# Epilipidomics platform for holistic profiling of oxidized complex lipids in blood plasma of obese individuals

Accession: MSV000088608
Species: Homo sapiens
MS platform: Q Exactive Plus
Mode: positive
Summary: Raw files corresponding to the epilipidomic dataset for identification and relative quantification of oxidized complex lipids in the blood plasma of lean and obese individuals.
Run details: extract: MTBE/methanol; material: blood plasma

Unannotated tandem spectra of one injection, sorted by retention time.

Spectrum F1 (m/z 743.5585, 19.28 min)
(185.0768 | 10)
(184.0732 | 100)
(124.9999 | 18)
(86.0970 | 30)
(60.0816 | 7)

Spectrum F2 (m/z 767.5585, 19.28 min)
(185.0766 | 12)
(184.0732 | 100)
(124.9999 | 19)
(104.1075 | 5)
(86.0970 | 31)
(60.0816 | 7)

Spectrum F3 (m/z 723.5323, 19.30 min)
(551.3316 | 6)
(495.2658 | 17)
(439.2036 | 11)
(383.1405 | 10)
(327.0801 | 8)
(60.0815 | 8)
(60.0565 | 100)

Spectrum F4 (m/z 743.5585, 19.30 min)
(185.0768 | 11)
(184.0732 | 100)
(124.9999 | 17)
(86.0970 | 29)
(60.0816 | 6)

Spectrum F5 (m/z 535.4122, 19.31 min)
(423.9278 | 6)
(201.4881 | 8)
(166.4185 | 7)
(139.1229 | 6)
(97.7037 | 20)
(71.3472 | 100)
(71.3428 | 17)
(58.4918 | 5)

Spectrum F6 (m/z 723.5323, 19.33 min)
(551.3278 | 4)
(495.2652 | 18)
(439.2028 | 10)
(383.1392 | 7)
(327.0783 | 7)
(255.2319 | 4)
(61.0599 | 4)
(60.0817 | 11)
(60.0565 | 100)
(57.0708 | 7)

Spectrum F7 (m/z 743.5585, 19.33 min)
(185.0768 | 12)
(184.0733 | 100)
(124.9999 | 17)
(86.0970 | 28)
(60.0816 | 6)

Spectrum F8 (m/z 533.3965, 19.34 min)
(501.9792 | 74)
(444.4507 | 83)
(369.2448 | 75)
(278.9313 | 81)
(148.0279 | 77)
(107.0499 | 100)
(86.9109 | 71)
(51.9365 | 65)

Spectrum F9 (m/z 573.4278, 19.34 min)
(532.7734 | 36)
(498.0883 | 37)
(205.0615 | 35)
(155.1427 | 49)
(137.1328 | 37)
(95.0859 | 56)
(85.1017 | 83)
(81.0705 | 58)
(71.0864 | 100)
(57.0708 | 99)

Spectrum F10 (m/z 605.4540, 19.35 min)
(574.1537 | 75)
(441.3157 | 100)
(228.8388 | 72)
(205.9869 | 65)
(55.0097 | 66)

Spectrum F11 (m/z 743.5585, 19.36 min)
(185.0768 | 12)
(184.0733 | 100)
(124.9999 | 16)
(86.0970 | 28)
(60.0816 | 6)

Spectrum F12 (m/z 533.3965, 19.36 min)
(380.3766 | 100)
(209.1444 | 95)
(78.9767 | 80)

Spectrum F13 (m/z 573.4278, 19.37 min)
(502.0750 | 43)
(462.9866 | 42)
(315.9122 | 51)
(196.9713 | 43)
(95.0860 | 83)
(85.1016 | 46)
(81.0707 | 75)
(71.0863 | 100)
(67.0550 | 51)
(57.0708 | 91)

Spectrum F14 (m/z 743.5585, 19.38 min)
(185.0769 | 12)
(184.0732 | 100)
(124.9999 | 17)
(86.0970 | 28)
(60.0816 | 5)

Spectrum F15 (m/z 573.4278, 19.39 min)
(481.5211 | 41)
(447.1088 | 30)
(378.2461 | 36)
(102.0149 | 31)
(95.0859 | 82)
(85.1018 | 46)
(81.0704 | 49)
(71.0863 | 57)
(69.0703 | 30)
(57.0708 | 100)

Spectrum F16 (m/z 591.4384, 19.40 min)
(572.1203 | 90)
(222.1420 | 100)
(95.0860 | 88)
(90.8626 | 93)

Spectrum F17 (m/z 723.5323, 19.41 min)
(495.2666 | 9)
(439.2031 | 8)
(383.1421 | 6)
(327.0783 | 7)
(283.2617 | 7)
(255.2309 | 7)
(227.8846 | 5)
(227.2000 | 12)
(89.0601 | 9)
(71.0864 | 5)
(60.0816 | 6)
(60.0565 | 100)
(59.0612 | 5)
(57.0707 | 12)

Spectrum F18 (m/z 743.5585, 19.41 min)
(185.0768 | 13)
(184.0732 | 100)
(124.9999 | 16)
(86.0970 | 27)
(60.0816 | 6)

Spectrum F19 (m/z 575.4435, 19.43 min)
(573.6920 | 65)
(156.9728 | 48)
(95.0861 | 100)
(81.0707 | 52)
(77.0768 | 57)
(57.0708 | 54)

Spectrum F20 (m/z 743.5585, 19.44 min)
(185.0767 | 13)
(184.0732 | 100)
(125.0000 | 17)
(86.0970 | 29)
(60.0816 | 6)

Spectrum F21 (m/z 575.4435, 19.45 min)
(305.9094 | 57)
(197.9741 | 68)
(131.9883 | 58)
(122.1140 | 58)
(109.1013 | 60)
(81.0706 | 100)

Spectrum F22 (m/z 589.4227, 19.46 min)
(508.5529 | 51)
(392.8552 | 51)
(221.0784 | 100)
(139.0780 | 44)
(95.0859 | 66)
(89.0606 | 66)
(67.0553 | 44)
(53.9200 | 42)

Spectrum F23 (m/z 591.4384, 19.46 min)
(371.0086 | 100)
(345.7781 | 93)
(171.0172 | 68)
(95.0856 | 84)
(53.9581 | 87)

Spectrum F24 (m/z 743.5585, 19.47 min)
(185.0767 | 13)
(184.0732 | 100)
(124.9998 | 16)
(86.0970 | 28)
(60.0817 | 6)

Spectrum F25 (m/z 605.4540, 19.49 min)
(303.9714 | 96)
(97.1016 | 99)
(90.0679 | 82)
(69.0705 | 100)

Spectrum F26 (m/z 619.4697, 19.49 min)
(395.7843 | 98)
(272.2035 | 100)
(130.0038 | 98)
(64.9671 | 84)
(62.9298 | 91)

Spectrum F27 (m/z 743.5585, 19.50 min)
(185.0767 | 13)
(184.0732 | 100)
(124.9999 | 17)
(87.1003 | 4)
(86.0970 | 28)
(60.0816 | 6)

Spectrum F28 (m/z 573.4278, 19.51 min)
(416.9052 | 62)
(356.2817 | 57)
(337.3880 | 56)
(276.9868 | 66)
(222.7425 | 52)
(182.1162 | 67)
(179.0674 | 55)
(155.1425 | 55)
(95.0859 | 72)
(81.0703 | 100)
(80.9663 | 62)
(67.0550 | 69)
(57.0709 | 66)

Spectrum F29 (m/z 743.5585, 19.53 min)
(185.0763 | 10)
(184.0732 | 100)
(124.9998 | 17)
(87.1004 | 5)
(86.0970 | 28)

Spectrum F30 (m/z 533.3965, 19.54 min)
(132.6124 | 7)
(97.7032 | 16)
(73.1307 | 8)
(71.4089 | 100)
(57.0708 | 6)
(55.0952 | 6)
(51.5265 | 5)

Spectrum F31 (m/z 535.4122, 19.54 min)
(477.2013 | 86)
(316.2133 | 81)
(220.7971 | 75)
(95.0863 | 72)
(83.1104 | 78)
(64.9648 | 64)
(57.0707 | 100)

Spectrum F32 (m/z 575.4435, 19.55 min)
(246.7376 | 83)
(97.1014 | 79)
(95.0862 | 100)
(84.9433 | 72)
(81.0708 | 100)

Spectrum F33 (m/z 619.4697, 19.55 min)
(507.3617 | 100)
(333.7437 | 73)
(282.1108 | 73)
(216.1071 | 65)
(160.9888 | 68)
(112.8435 | 75)
(93.9818 | 71)
(68.0709 | 67)
(57.9169 | 72)

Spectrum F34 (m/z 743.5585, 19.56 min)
(227.8945 | 4)
(185.0769 | 12)
(184.0731 | 100)
(124.9998 | 15)
(86.0969 | 28)
(60.0816 | 5)

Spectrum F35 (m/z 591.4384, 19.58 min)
(312.7811 | 28)
(310.0083 | 29)
(109.1013 | 62)
(97.1015 | 45)
(95.0860 | 100)
(85.1015 | 31)
(83.0859 | 61)
(81.0705 | 54)
(71.0862 | 58)
(69.0707 | 62)
(67.0550 | 57)
(57.0707 | 75)
(55.0551 | 39)

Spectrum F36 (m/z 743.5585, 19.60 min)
(185.0764 | 9)
(184.0730 | 100)
(124.9997 | 17)
(86.0971 | 27)
(60.0816 | 5)

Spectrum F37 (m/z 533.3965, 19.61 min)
(263.1643 | 29)
(161.0266 | 5)
(144.0191 | 12)
(143.0160 | 62)
(115.0213 | 25)
(90.0096 | 4)
(89.0061 | 44)
(73.0292 | 11)
(57.0708 | 12)
(56.0221 | 10)
(55.0187 | 100)

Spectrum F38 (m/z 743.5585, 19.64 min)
(185.0766 | 10)
(184.0732 | 100)
(124.9999 | 18)
(86.0970 | 29)
(60.0816 | 6)

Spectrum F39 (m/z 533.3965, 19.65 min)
(281.1754 | 9)
(263.1638 | 64)
(248.1405 | 5)
(179.1060 | 5)
(144.0193 | 17)
(143.0161 | 76)
(116.0251 | 7)
(115.0212 | 27)
(90.0096 | 5)
(89.0060 | 50)
(73.0292 | 10)
(57.0707 | 25)
(56.0221 | 12)
(55.0187 | 100)

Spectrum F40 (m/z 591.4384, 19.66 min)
(578.7174 | 34)
(554.0299 | 31)
(446.8152 | 32)
(390.2895 | 29)
(271.2548 | 32)
(109.1013 | 66)
(97.1011 | 30)
(95.0861 | 100)
(83.0858 | 60)
(81.0706 | 70)
(71.0863 | 55)
(69.0705 | 72)
(67.0549 | 53)
(57.0707 | 84)

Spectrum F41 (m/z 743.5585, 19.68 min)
(727.3417 | 5)
(696.5676 | 4)
(227.7384 | 8)
(194.7863 | 4)
(185.0768 | 14)
(184.0731 | 100)
(124.9997 | 16)
(109.1008 | 4)
(104.1070 | 4)
(86.0968 | 33)
(60.0817 | 7)

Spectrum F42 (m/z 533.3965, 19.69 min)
(281.1740 | 8)
(263.1638 | 49)
(248.1406 | 4)
(144.0195 | 20)
(143.0161 | 73)
(115.0215 | 24)
(90.0097 | 5)
(89.0061 | 48)
(73.0290 | 11)
(71.0864 | 5)
(57.0707 | 18)
(56.0220 | 11)
(55.0187 | 100)

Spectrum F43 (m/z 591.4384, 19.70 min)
(433.6609 | 51)
(328.7661 | 58)
(278.9403 | 56)
(97.1019 | 63)
(95.0859 | 95)
(83.0862 | 68)
(81.0708 | 100)
(71.0864 | 73)
(69.0707 | 69)
(67.0549 | 67)
(57.0708 | 46)

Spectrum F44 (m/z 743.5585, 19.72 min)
(695.6113 | 7)
(580.0267 | 6)
(357.2017 | 8)
(294.8904 | 6)
(258.7352 | 6)
(227.9576 | 10)
(185.0764 | 17)
(184.0731 | 100)
(125.0002 | 17)
(109.1021 | 6)
(103.0092 | 7)
(86.0972 | 37)
(60.0817 | 8)
(51.9954 | 6)

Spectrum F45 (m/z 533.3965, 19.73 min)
(401.7515 | 7)
(281.1747 | 17)
(263.1641 | 93)
(248.1418 | 12)
(239.0518 | 6)
(144.0194 | 20)
(143.0162 | 82)
(115.0215 | 27)
(89.0062 | 54)
(73.0293 | 7)
(71.0863 | 8)
(57.0708 | 26)
(56.0221 | 11)
(55.0187 | 100)

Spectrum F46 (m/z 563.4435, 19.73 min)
(209.1159 | 45)
(151.1759 | 26)
(105.9149 | 28)
(99.8619 | 27)
(95.0860 | 49)
(94.0855 | 27)
(83.0857 | 34)
(57.0708 | 100)

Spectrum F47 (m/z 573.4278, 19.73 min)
(408.9327 | 45)
(331.8024 | 42)
(271.3326 | 53)
(167.1696 | 45)
(95.0861 | 100)
(81.0706 | 84)

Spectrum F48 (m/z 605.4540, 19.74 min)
(251.1085 | 38)
(233.0506 | 52)
(100.0303 | 48)
(95.0861 | 100)
(83.0860 | 56)
(81.0704 | 50)
(71.0864 | 73)
(69.0707 | 56)
(67.0551 | 56)
(57.0708 | 100)

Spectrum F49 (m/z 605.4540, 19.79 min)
(417.9098 | 34)
(109.1012 | 52)
(95.0861 | 90)
(85.1018 | 41)
(83.0861 | 58)
(81.0705 | 80)
(71.0863 | 74)
(69.0706 | 66)
(67.0550 | 34)
(57.0707 | 100)
(55.0551 | 45)

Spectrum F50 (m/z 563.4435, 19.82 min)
(518.4651 | 94)
(483.9153 | 39)
(445.9304 | 44)
(318.0498 | 45)
(273.1611 | 41)
(209.1163 | 90)
(179.1882 | 44)
(137.1660 | 38)
(81.0707 | 39)
(71.0861 | 47)
(69.0707 | 68)
(67.0551 | 39)
(65.9638 | 39)
(57.0708 | 100)

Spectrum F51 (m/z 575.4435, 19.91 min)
(538.2250 | 69)
(469.7455 | 69)
(81.0705 | 100)
(69.0709 | 58)
(67.0550 | 68)

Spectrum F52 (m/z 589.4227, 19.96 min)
(585.0274 | 86)
(569.0936 | 86)
(554.6361 | 87)
(508.7529 | 100)
(424.6971 | 87)
(330.6665 | 80)
(237.8553 | 81)
(164.9962 | 86)

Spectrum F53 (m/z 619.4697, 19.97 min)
(379.9884 | 91)
(377.9764 | 100)
(344.8082 | 93)
(168.7932 | 88)
(65.0839 | 91)
(58.9883 | 88)
(54.0167 | 75)

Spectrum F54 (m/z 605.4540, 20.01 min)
(555.0375 | 38)
(116.1381 | 30)
(109.1018 | 33)
(95.0859 | 88)
(83.0863 | 60)
(81.0702 | 43)
(71.0863 | 33)
(69.0705 | 100)
(67.0552 | 39)
(66.9865 | 27)
(57.0707 | 80)

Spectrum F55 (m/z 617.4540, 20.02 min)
(287.9347 | 37)
(249.1089 | 100)
(119.0860 | 37)
(95.0861 | 74)
(83.0861 | 52)
(81.0705 | 63)
(70.0985 | 32)
(70.0945 | 32)
(69.0706 | 55)
(67.9934 | 34)
(55.0552 | 41)

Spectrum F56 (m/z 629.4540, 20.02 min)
(511.8939 | 37)
(386.0120 | 34)
(373.2825 | 100)
(351.8700 | 36)
(281.2008 | 33)
(71.9428 | 29)

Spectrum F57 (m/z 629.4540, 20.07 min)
(537.0142 | 40)
(373.2823 | 100)
(284.6972 | 35)
(69.0883 | 37)

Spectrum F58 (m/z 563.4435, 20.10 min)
(543.3532 | 57)
(534.1063 | 54)
(504.1746 | 63)
(370.7834 | 59)
(271.8326 | 57)
(209.1177 | 82)
(195.0996 | 64)
(121.8832 | 66)
(121.1015 | 64)
(81.0700 | 67)
(57.0708 | 100)
(55.0553 | 59)

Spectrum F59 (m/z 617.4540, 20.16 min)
(562.0695 | 47)
(497.4549 | 49)
(495.7031 | 43)
(361.1000 | 41)
(109.1013 | 54)
(95.0861 | 70)
(83.0860 | 58)
(81.0704 | 100)
(67.0548 | 48)

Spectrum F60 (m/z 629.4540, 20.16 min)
(443.2156 | 99)
(211.0642 | 99)
(74.9394 | 100)

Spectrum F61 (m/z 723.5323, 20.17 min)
(559.3003 | 55)
(498.3389 | 58)
(115.0804 | 43)
(109.9828 | 49)
(95.8947 | 48)
(70.8967 | 54)
(60.0565 | 100)

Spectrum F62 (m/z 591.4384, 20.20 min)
(558.3812 | 60)
(305.1390 | 48)
(281.7294 | 56)
(186.1271 | 51)
(105.0341 | 48)
(95.0855 | 100)
(81.0701 | 53)
(74.9702 | 45)
(64.0071 | 47)
(57.0710 | 55)

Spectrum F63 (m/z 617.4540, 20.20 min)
(343.3004 | 59)
(300.8817 | 67)
(205.8802 | 61)
(111.9841 | 64)
(95.0861 | 100)
(69.0705 | 65)
(67.0553 | 98)
(66.9685 | 72)
(57.0708 | 50)

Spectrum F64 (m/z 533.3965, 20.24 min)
(275.2736 | 34)
(263.1637 | 100)
(230.9101 | 39)
(143.0162 | 79)
(71.0864 | 31)
(57.0707 | 33)
(55.0187 | 88)

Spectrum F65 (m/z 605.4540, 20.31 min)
(549.9472 | 34)
(293.3261 | 36)
(268.1824 | 38)
(242.1380 | 37)
(237.1087 | 48)
(125.1318 | 36)
(109.1013 | 43)
(95.0860 | 81)
(81.0702 | 42)
(69.0706 | 100)
(57.0707 | 47)
(55.0552 | 43)
(52.9503 | 33)

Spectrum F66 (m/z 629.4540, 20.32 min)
(373.2791 | 54)
(249.8272 | 43)
(105.0699 | 50)
(83.0858 | 50)
(81.0705 | 51)
(71.0861 | 54)
(57.0707 | 100)

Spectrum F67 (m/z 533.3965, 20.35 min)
(377.1481 | 42)
(263.1631 | 100)
(143.0160 | 63)
(73.0289 | 50)
(57.0706 | 64)
(55.9767 | 29)
(55.0188 | 67)

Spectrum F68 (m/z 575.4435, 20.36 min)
(513.0816 | 49)
(497.4176 | 60)
(465.9165 | 51)
(345.0855 | 50)
(100.0384 | 53)
(95.0859 | 100)
(93.0702 | 59)
(82.8862 | 56)
(81.0705 | 69)
(73.0290 | 48)
(69.0707 | 87)
(67.0549 | 72)
(57.0708 | 64)

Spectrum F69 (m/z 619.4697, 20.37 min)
(496.5046 | 100)
(328.0272 | 92)
(306.0926 | 91)
(283.2639 | 94)
(154.8172 | 78)
(130.8544 | 76)
(113.1482 | 77)
(67.0551 | 87)
(62.9359 | 83)

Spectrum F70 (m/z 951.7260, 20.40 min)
(863.6297 | 100)
(227.1996 | 79)
(146.9815 | 65)
(86.0970 | 74)
(81.0707 | 57)

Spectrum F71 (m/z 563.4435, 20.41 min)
(289.2964 | 32)
(268.9571 | 36)
(265.1805 | 36)
(237.1118 | 37)
(209.1167 | 100)
(195.0989 | 74)
(109.1013 | 61)
(97.0652 | 43)
(95.0860 | 65)
(89.0599 | 34)
(69.0708 | 41)
(57.0706 | 69)

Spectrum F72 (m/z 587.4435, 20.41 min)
(341.8631 | 41)
(219.0997 | 100)
(188.7732 | 41)
(110.8760 | 37)
(64.0431 | 40)

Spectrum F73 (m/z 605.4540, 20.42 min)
(258.1912 | 31)
(223.2813 | 35)
(200.7731 | 32)
(110.8586 | 30)
(109.1015 | 53)
(83.0862 | 49)
(81.0707 | 40)
(69.0707 | 100)
(67.0552 | 34)
(66.9336 | 27)
(57.0707 | 53)

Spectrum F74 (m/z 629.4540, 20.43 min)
(587.0839 | 86)
(569.9332 | 92)
(555.0771 | 100)
(363.2951 | 91)
(280.0779 | 96)
(102.8772 | 79)
(77.8832 | 89)
(64.0539 | 75)

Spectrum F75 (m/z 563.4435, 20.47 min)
(496.3800 | 62)
(371.2783 | 46)
(209.1164 | 75)
(195.0999 | 65)
(186.1540 | 48)
(142.9150 | 44)
(89.0597 | 43)
(57.0707 | 100)

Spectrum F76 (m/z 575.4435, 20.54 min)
(279.7053 | 51)
(173.1056 | 50)
(117.9462 | 43)
(95.0859 | 88)
(81.0704 | 100)
(79.0547 | 51)
(57.0707 | 56)

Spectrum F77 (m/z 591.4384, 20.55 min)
(562.5807 | 92)
(115.0525 | 60)
(95.0859 | 92)
(89.0604 | 75)
(68.9606 | 60)
(57.0707 | 100)

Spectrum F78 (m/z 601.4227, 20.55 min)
(569.6462 | 76)
(332.8319 | 62)
(259.0036 | 70)
(89.0604 | 100)
(51.0038 | 56)

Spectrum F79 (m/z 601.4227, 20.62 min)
(422.0643 | 62)
(361.6790 | 66)
(233.2669 | 59)
(95.0859 | 89)
(89.0602 | 85)
(85.0585 | 55)
(57.0705 | 100)

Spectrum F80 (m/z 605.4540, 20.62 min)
(516.7471 | 41)
(109.1014 | 100)
(95.0858 | 58)
(83.0863 | 71)
(81.0705 | 42)
(69.0706 | 73)
(57.0707 | 82)

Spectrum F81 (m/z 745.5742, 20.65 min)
(185.0770 | 4)
(184.0732 | 100)
(124.9999 | 16)
(86.0970 | 24)
(60.0816 | 5)

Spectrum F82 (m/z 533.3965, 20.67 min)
(263.1639 | 100)
(236.9171 | 39)
(57.0707 | 61)

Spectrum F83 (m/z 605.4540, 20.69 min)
(431.7314 | 53)
(278.7188 | 58)
(95.0861 | 79)
(83.0862 | 71)
(71.0864 | 67)
(69.0707 | 100)
(57.0708 | 83)

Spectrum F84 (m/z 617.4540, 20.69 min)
(587.8854 | 88)
(317.1111 | 67)
(109.1018 | 79)
(95.0862 | 85)
(81.0705 | 100)
(57.0707 | 77)

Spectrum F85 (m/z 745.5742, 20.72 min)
(185.0765 | 4)
(184.0732 | 100)
(125.0000 | 17)
(86.0970 | 26)
(60.0816 | 6)

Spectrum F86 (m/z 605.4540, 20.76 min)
(204.2444 | 46)
(125.0636 | 35)
(101.0929 | 44)
(95.0859 | 52)
(81.0704 | 58)
(63.9305 | 40)
(61.9917 | 35)
(57.0707 | 100)

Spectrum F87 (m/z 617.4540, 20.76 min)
(360.9046 | 66)
(250.9312 | 70)
(132.8949 | 65)
(69.0707 | 100)

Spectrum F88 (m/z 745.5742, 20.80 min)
(377.2289 | 9)
(376.2171 | 5)
(227.7595 | 5)
(185.0769 | 7)
(184.0732 | 100)
(125.0000 | 15)
(86.0970 | 24)
(60.0816 | 9)

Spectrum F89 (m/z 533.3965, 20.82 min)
(263.1653 | 100)
(240.1818 | 62)
(133.0520 | 62)
(108.0527 | 69)
(88.0114 | 62)
(73.0751 | 57)
(67.0551 | 64)

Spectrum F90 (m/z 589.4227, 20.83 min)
(280.3092 | 59)
(224.9014 | 61)
(193.0134 | 100)
(166.2094 | 56)
(99.0195 | 60)
(53.9620 | 59)

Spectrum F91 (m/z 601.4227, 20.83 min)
(554.2423 | 48)
(469.4106 | 48)
(396.2659 | 48)
(89.0602 | 51)
(81.0706 | 45)
(69.9580 | 40)
(57.0708 | 100)
